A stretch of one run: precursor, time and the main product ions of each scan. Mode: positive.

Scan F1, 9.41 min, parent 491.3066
{{83.083, 999} {149.058, 601} {173.098, 188} {207.099, 348} {209.118, 187} {235.097, 369} {419.349, 217} {420.033, 152}}

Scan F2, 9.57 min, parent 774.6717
{{76.076, 999} {224.137, 202} {314.338, 71} {322.158, 37} {492.288, 155} {598.362, 90}}

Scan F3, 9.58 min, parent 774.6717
{{76.076, 999} {203.130, 48} {267.099, 135} {485.243, 122} {593.372, 36}}

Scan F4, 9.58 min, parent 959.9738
{{101.060, 155} {261.256, 233} {298.346, 999} {321.316, 118} {419.223, 137} {432.183, 83} {705.591, 43} {917.685, 111} {933.229, 86} {942.849, 55}}

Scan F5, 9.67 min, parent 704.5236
{{73.062, 416} {87.044, 271} {89.058, 253} {133.088, 376} {142.157, 999} {145.013, 305} {283.176, 180} {298.341, 195} {416.303, 300} {434.317, 299}}

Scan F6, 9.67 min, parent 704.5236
{{89.059, 191} {225.059, 119} {385.183, 103} {397.236, 80} {415.309, 200} {416.314, 84} {446.125, 107} {529.319, 99} {687.609, 281} {704.516, 999}}

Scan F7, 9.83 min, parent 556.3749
{{89.059, 999} {91.054, 45} {97.027, 112} {137.059, 118} {145.066, 122} {155.069, 234} {195.119, 160} {201.113, 115} {203.130, 52} {229.141, 107}}

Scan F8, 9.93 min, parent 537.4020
{{73.065, 409} {161.098, 224} {173.096, 106} {209.117, 854} {281.176, 999} {298.342, 209} {478.252, 71}}

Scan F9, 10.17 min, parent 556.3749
{{89.058, 255} {133.086, 369} {155.069, 143} {159.102, 286} {173.077, 230} {178.112, 347} {201.110, 265} {203.130, 146} {371.226, 999} {539.420, 393}}

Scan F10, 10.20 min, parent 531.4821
{{77.005, 159} {85.100, 999} {89.005, 284} {105.000, 183} {115.020, 846} {143.015, 760} {148.165, 103} {235.161, 110} {239.154, 218} {435.368, 70}}

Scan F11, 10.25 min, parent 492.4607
{{71.084, 36} {107.048, 999} {117.090, 57} {149.063, 82} {209.118, 107} {210.122, 317} {418.329, 102} {419.351, 111} {474.806, 84} {492.460, 68}}

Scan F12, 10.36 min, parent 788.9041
{{89.057, 244} {163.149, 55} {184.074, 999} {185.076, 69} {270.311, 68} {321.137, 86} {371.164, 77} {480.385, 49} {504.340, 93} {788.898, 699}}

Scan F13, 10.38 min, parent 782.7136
{{99.041, 226} {100.113, 999} {125.058, 100} {184.071, 77} {359.170, 49} {663.448, 52} {764.772, 54}}

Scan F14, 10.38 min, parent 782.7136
{{85.066, 301} {100.112, 999} {184.076, 170} {551.464, 46} {663.453, 228} {723.481, 50} {782.714, 117}}

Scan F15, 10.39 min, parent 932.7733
{{270.315, 999} {271.316, 99} {577.526, 98} {633.571, 131} {659.594, 69} {932.776, 66}}

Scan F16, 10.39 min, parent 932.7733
{{270.314, 999} {271.319, 284} {319.267, 27} {371.179, 99} {815.492, 136} {836.496, 82} {872.618, 68}}

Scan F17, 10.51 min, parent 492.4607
{{81.033, 231} {81.071, 241} {107.049, 999} {149.059, 48} {163.110, 85} {205.126, 90} {209.116, 154} {270.313, 160} {392.350, 61} {474.819, 46}}

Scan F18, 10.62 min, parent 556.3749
{{69.069, 247} {97.030, 604} {121.050, 425} {156.074, 375} {201.109, 375} {235.056, 163} {327.206, 548} {371.226, 999} {399.290, 232} {481.223, 134}}

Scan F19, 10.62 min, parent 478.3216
{{67.053, 370} {100.109, 153} {135.080, 151} {175.113, 103} {191.043, 95} {207.797, 52} {209.116, 999} {251.163, 156} {419.249, 46} {461.288, 68}}

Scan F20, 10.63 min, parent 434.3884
{{100.111, 999} {273.077, 67} {354.306, 87} {371.092, 107} {389.233, 42}}

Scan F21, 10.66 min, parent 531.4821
{{71.087, 63} {115.019, 782} {143.016, 999} {165.050, 334} {261.172, 511} {329.218, 473} {345.214, 655} {515.410, 863}}

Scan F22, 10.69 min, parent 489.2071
{{71.085, 654} {137.048, 392} {195.101, 999} {201.089, 249} {223.095, 371} {397.171, 469} {454.222, 360}}

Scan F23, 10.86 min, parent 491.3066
{{85.101, 224} {100.114, 292} {107.049, 999} {149.055, 168} {163.109, 203} {221.119, 404} {266.282, 365} {335.278, 534} {419.345, 211} {475.439, 72}}

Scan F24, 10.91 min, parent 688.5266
{{89.056, 175} {132.100, 503} {141.161, 187} {294.952, 496} {327.063, 228} {438.227, 148} {469.185, 134} {503.303, 263} {671.673, 154} {688.521, 999}}

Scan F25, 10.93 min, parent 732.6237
{{85.098, 287} {89.058, 271} {99.115, 171} {107.048, 302} {120.996, 999} {177.112, 513} {184.071, 283} {193.014, 480} {195.137, 177} {373.281, 191}}

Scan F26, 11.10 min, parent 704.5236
{{89.058, 506} {133.084, 113} {687.495, 145} {687.604, 92} {704.517, 999}}

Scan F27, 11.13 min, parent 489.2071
{{111.043, 893} {195.100, 999} {231.138, 507} {328.121, 858} {453.226, 889} {454.229, 408}}

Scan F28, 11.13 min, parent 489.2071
{{85.101, 249} {189.055, 404} {191.110, 129} {433.326, 215} {447.381, 161} {489.201, 999}}

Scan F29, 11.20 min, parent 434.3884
{{73.064, 143} {100.111, 999} {111.043, 309} {149.025, 103} {176.121, 43}}

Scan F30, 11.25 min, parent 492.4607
{{73.064, 185} {85.102, 200} {107.051, 999} {149.059, 268} {209.115, 165} {270.314, 124} {335.273, 151} {385.189, 226} {451.412, 118} {492.464, 128}}

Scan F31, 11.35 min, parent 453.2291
{{89.057, 102} {133.084, 133} {151.096, 200} {167.025, 92} {203.139, 88} {213.101, 161} {227.080, 168} {240.150, 326} {435.331, 102} {453.224, 999}}

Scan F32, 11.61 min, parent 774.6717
{{76.075, 999} {201.112, 66} {270.312, 42} {335.163, 80} {525.294, 92} {601.523, 47} {739.378, 104}}

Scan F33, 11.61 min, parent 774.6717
{{76.076, 999} {77.079, 146} {445.125, 75} {565.272, 25} {697.449, 92} {733.393, 131} {774.669, 150}}

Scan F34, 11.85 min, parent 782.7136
{{71.049, 35} {100.112, 999} {121.050, 237} {184.075, 70} {537.482, 41} {538.490, 48} {652.450, 38} {663.449, 68} {782.708, 71}}

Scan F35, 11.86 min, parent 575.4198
{{60.052, 238} {121.067, 49} {187.093, 168} {191.147, 151} {227.078, 237} {333.168, 340} {360.112, 109} {411.175, 319} {575.417, 999}}

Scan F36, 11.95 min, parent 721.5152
{{311.130, 55} {325.166, 184} {397.277, 999} {680.338, 109}}

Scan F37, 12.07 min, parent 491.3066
{{85.100, 218} {107.048, 999} {163.110, 339} {173.097, 277} {323.117, 118}}

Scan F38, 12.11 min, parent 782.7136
{{83.083, 234} {100.112, 999} {121.050, 124} {184.070, 176} {395.261, 26} {577.510, 61}}

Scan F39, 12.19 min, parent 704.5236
{{87.043, 236} {89.059, 999} {117.090, 205} {133.080, 154} {143.016, 128} {177.116, 147} {221.141, 93} {309.189, 68}}

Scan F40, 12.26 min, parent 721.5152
{{370.349, 232} {397.276, 681} {471.233, 142} {569.325, 302} {608.232, 179} {721.510, 999}}

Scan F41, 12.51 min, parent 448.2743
{{73.065, 253} {85.100, 88} {89.058, 51} {107.069, 140} {129.101, 130} {149.021, 76} {173.094, 116} {191.107, 999} {231.139, 83} {281.172, 126}}

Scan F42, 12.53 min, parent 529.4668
{{89.061, 288} {165.051, 191} {186.194, 202} {221.119, 235} {224.156, 279} {259.168, 431} {328.202, 325} {451.350, 193} {512.389, 999} {529.462, 572}}

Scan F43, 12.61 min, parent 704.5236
{{90.062, 943} {91.003, 461} {131.069, 999} {133.085, 801} {147.080, 365} {257.150, 428} {266.997, 397} {287.307, 387} {415.301, 696} {547.328, 578}}

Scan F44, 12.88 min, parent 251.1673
{{196.965, 122} {223.310, 24} {223.976, 999} {224.387, 32}}

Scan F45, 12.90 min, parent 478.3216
{{100.111, 540} {149.057, 315} {175.109, 198} {209.116, 999} {210.122, 465} {213.114, 246} {216.088, 160} {251.171, 44} {379.306, 359} {461.284, 223}}

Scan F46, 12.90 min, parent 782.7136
{{100.111, 999} {121.051, 129} {150.127, 65} {184.074, 105} {251.127, 54} {782.719, 92}}

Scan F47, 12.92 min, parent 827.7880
{{71.087, 104} {82.072, 67} {257.264, 66} {553.510, 999} {554.357, 47} {554.514, 230} {827.782, 49}}

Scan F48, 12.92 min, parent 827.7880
{{452.234, 116} {553.509, 999} {554.516, 63} {577.315, 45} {729.468, 45}}

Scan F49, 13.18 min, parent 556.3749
{{97.028, 94} {109.063, 142} {111.043, 190} {113.060, 320} {115.071, 72} {183.103, 165} {201.113, 154} {309.190, 241} {371.223, 999} {372.231, 190}}

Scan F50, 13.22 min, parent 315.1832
{{255.287, 716} {272.259, 191} {315.185, 999}}

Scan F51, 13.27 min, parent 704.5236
{{89.060, 318} {112.119, 986} {133.088, 999} {146.015, 278} {203.090, 373} {222.146, 416} {327.225, 253} {357.060, 755} {547.322, 813} {688.480, 403}}

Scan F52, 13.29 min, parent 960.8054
{{298.345, 999} {325.180, 193} {403.079, 128} {603.537, 50} {797.362, 79} {951.853, 57}}

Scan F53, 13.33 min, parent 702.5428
{{107.017, 184} {108.000, 101} {108.050, 133} {117.016, 110} {143.015, 113} {414.313, 312} {415.307, 400} {503.310, 118} {685.606, 999} {702.540, 256}}

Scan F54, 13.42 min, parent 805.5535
{{121.050, 534} {184.073, 999} {429.320, 170} {805.563, 614}}

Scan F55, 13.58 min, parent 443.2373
{{60.056, 999} {258.236, 65} {279.151, 105} {322.349, 152} {358.149, 396}}

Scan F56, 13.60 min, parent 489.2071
{{82.944, 587} {404.052, 120} {453.218, 170} {489.203, 999}}

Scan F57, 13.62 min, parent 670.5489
{{120.987, 32} {262.975, 55} {422.984, 65} {488.310, 77} {528.184, 97} {530.667, 152} {670.541, 999}}

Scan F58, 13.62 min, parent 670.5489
{{230.954, 199} {342.969, 89} {400.399, 105} {508.008, 48} {670.540, 999}}

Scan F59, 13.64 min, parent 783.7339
{{184.074, 161} {360.359, 999} {361.361, 825} {388.395, 984} {389.403, 206} {535.928, 130} {586.988, 271} {600.506, 261} {619.940, 220} {724.494, 188}}

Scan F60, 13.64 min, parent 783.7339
{{98.058, 148} {100.112, 111} {246.954, 80} {360.364, 458} {373.161, 84} {388.348, 49} {388.393, 999} {389.398, 78} {541.923, 71} {601.509, 58}}

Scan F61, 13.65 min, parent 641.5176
{{133.982, 73} {172.993, 85} {186.996, 92} {228.983, 252} {230.954, 116} {392.988, 97} {394.965, 139} {395.966, 120} {521.908, 149} {641.511, 999}}

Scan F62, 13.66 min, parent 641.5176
{{268.996, 89} {291.996, 88} {312.960, 106} {392.988, 192} {394.961, 88} {394.993, 63} {434.978, 59} {474.994, 72} {477.965, 166} {641.510, 999}}

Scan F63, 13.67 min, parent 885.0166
{{104.992, 313} {228.983, 438} {268.996, 325} {392.989, 659} {433.005, 528} {474.994, 999} {556.998, 931} {639.000, 436} {640.501, 221} {802.533, 322}}

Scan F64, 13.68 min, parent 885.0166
{{64.977, 240} {268.997, 250} {392.988, 373} {515.009, 154} {556.993, 769} {639.002, 524} {721.001, 999} {722.000, 185} {803.011, 185} {885.004, 285}}

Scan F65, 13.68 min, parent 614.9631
{{64.976, 364} {149.015, 134} {177.109, 163} {186.994, 166} {204.938, 162} {204.965, 103} {228.981, 999} {268.996, 355} {310.916, 284} {392.918, 103}}

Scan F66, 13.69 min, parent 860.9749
{{105.993, 330} {268.997, 663} {314.301, 396} {388.390, 731} {392.980, 316} {433.007, 362} {450.952, 437} {474.990, 329} {696.969, 999} {778.955, 361}}

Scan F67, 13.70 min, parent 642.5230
{{64.977, 290} {179.030, 119} {228.986, 999} {229.982, 97} {268.998, 163} {269.035, 166} {270.001, 242} {356.170, 141} {604.907, 133} {642.515, 916}}

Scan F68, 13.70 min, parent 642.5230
{{228.982, 952} {257.078, 376} {268.996, 562} {392.987, 999} {396.000, 453} {396.994, 499} {474.999, 417} {477.989, 600} {544.337, 375} {556.998, 505}}

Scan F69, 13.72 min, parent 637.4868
{{104.985, 215} {186.987, 277} {228.975, 31} {268.991, 999} {350.995, 89} {432.999, 134} {515.003, 27}}

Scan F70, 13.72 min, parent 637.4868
{{104.984, 45} {186.988, 173} {268.990, 999} {350.996, 113} {392.983, 67} {432.999, 482} {434.002, 44} {515.003, 427} {597.005, 101} {637.477, 88}}

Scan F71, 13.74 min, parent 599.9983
{{104.108, 82} {104.990, 291} {133.085, 198} {186.996, 119} {188.000, 225} {214.970, 74} {268.999, 999} {270.971, 86} {271.003, 242} {474.984, 124}}

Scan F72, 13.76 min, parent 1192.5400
{{268.993, 322} {474.982, 310} {514.999, 999} {556.985, 320} {679.004, 291} {720.999, 603} {761.014, 268} {885.003, 287} {925.019, 276} {1049.006, 260}}

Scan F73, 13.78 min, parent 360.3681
{{91.055, 999} {92.059, 27} {268.302, 509} {269.306, 47} {360.365, 856}}

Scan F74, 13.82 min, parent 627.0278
{{104.994, 238} {135.004, 176} {186.995, 266} {218.049, 154} {228.988, 197} {246.952, 225} {268.998, 999} {299.013, 461} {350.997, 175} {541.184, 164}}

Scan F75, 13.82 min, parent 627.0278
{{104.992, 114} {105.993, 148} {186.997, 266} {269.000, 999} {299.013, 653} {433.007, 214} {450.947, 135} {463.019, 193} {490.961, 123} {573.978, 121}}

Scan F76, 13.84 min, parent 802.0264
{{186.989, 211} {228.977, 250} {268.992, 999} {350.995, 123} {392.984, 394} {432.999, 609} {474.987, 260} {515.003, 524} {556.992, 181} {597.006, 111}}

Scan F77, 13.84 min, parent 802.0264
{{268.992, 596} {392.982, 237} {432.999, 728} {474.987, 313} {515.003, 999} {556.992, 477} {597.007, 305} {638.996, 443} {679.010, 333} {761.016, 269}}

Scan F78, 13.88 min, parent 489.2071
{{326.024, 967} {326.044, 495} {453.222, 999}}

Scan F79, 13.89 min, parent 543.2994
{{64.975, 317} {104.991, 999} {133.980, 193} {134.016, 235} {186.993, 352} {188.996, 88} {215.127, 210} {244.951, 270} {326.945, 305} {408.945, 279}}

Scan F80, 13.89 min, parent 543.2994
{{104.990, 360} {120.983, 80} {132.986, 102} {228.980, 166} {268.996, 305} {296.988, 98} {298.020, 275} {326.940, 83} {461.156, 125} {543.295, 999}}

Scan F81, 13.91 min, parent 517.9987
{{104.107, 52} {104.992, 227} {186.995, 308} {268.999, 999} {271.001, 180} {271.971, 252} {272.002, 238} {394.986, 96} {425.081, 56} {435.001, 73}}

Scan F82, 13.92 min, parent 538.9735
{{73.065, 113} {104.993, 74} {105.995, 160} {128.954, 999} {129.986, 65} {186.994, 210} {269.000, 196} {292.959, 224} {483.280, 25}}

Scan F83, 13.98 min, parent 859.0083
{{186.992, 133} {207.998, 116} {268.999, 360} {351.008, 139} {433.003, 192} {515.013, 999} {530.985, 557} {531.989, 344} {629.068, 266} {694.986, 402}}

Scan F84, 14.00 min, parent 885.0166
{{64.977, 74} {228.982, 804} {268.997, 395} {352.971, 112} {392.987, 927} {433.000, 113} {474.992, 999} {515.005, 78} {556.995, 889} {638.998, 380}}

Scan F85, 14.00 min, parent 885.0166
{{228.983, 231} {269.000, 164} {392.989, 189} {474.990, 156} {556.996, 572} {638.997, 538} {640.000, 77} {721.001, 999} {803.002, 203} {885.008, 157}}

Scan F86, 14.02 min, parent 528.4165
{{89.059, 999} {104.992, 58} {118.971, 230} {120.002, 196} {132.987, 172} {133.084, 173} {269.004, 57} {273.241, 91} {294.937, 78} {370.148, 69}}

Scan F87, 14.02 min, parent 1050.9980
{{269.002, 512} {427.969, 251} {433.004, 237} {517.010, 294} {558.966, 442} {640.970, 516} {722.969, 988} {750.108, 344} {804.980, 999} {886.974, 366}}

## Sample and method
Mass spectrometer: 6560 Q-TOF LC/MS
Study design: Untargeted LC-HRMS lipidomics platform applied to zebrafish liver tissue.
Run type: pooled QC
Dataset: Lipidomics of zebrafish liver tissues
Keywords: lipidomics
